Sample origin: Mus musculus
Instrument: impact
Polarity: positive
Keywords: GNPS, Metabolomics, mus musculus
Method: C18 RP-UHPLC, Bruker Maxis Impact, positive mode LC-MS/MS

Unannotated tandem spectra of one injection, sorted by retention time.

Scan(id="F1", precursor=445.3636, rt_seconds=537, msms={
    165.0896: 100,
    428.3609: 25,
    177.0908: 17,
    205.1231: 16,
    149.0967: 14,
    191.1056: 12,
    166.0940: 10,
    164.0810: 10,
    204.1112: 7,
    427.3515: 7,
    137.0920: 7,
    189.0905: 5,
    429.3665: 5,
    163.1091: 5
})

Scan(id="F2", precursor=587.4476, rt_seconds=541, msms={
    587.4456: 100,
    314.2851: 12,
    558.0082: 7
})

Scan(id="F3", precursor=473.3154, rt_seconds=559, msms={
    361.1913: 100,
    305.1282: 61,
    249.0658: 26,
    362.1948: 25,
    417.2542: 21,
    306.1306: 12,
    418.2554: 6,
    473.3137: 4,
    471.3663: 3,
    363.1963: 2,
    173.0364: 2,
    250.0692: 2,
    307.1305: 2,
    162.9048: 2
})

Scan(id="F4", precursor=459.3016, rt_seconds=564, msms={
    347.1742: 100,
    291.1129: 77,
    235.0516: 70,
    348.1772: 26,
    292.1165: 20,
    403.2375: 12,
    236.0556: 7,
    293.1207: 5,
    457.3442: 4,
    95.0488: 4
})

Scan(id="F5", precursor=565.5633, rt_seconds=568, msms={
    282.2769: 100,
    310.3095: 93,
    299.3025: 23,
    283.2837: 20,
    327.3366: 18,
    309.3262: 16,
    281.2919: 15,
    311.3129: 11,
    565.5656: 7,
    300.3091: 3
})

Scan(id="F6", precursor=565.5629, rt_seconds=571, msms={
    282.2776: 100,
    310.3101: 100,
    327.3345: 38,
    311.3126: 25,
    299.3040: 22,
    309.3262: 17,
    283.2842: 11,
    281.2943: 10,
    300.3066: 9,
    565.5662: 8,
    328.3451: 6,
    563.3745: 4
})

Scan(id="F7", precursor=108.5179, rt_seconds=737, msms={
    99.9480: 100,
    90.9484: 27,
    72.9386: 21,
    87.0039: 20,
    96.0092: 15,
    100.9451: 14,
    97.9532: 6,
    57.9356: 5,
    71.9307: 4
})
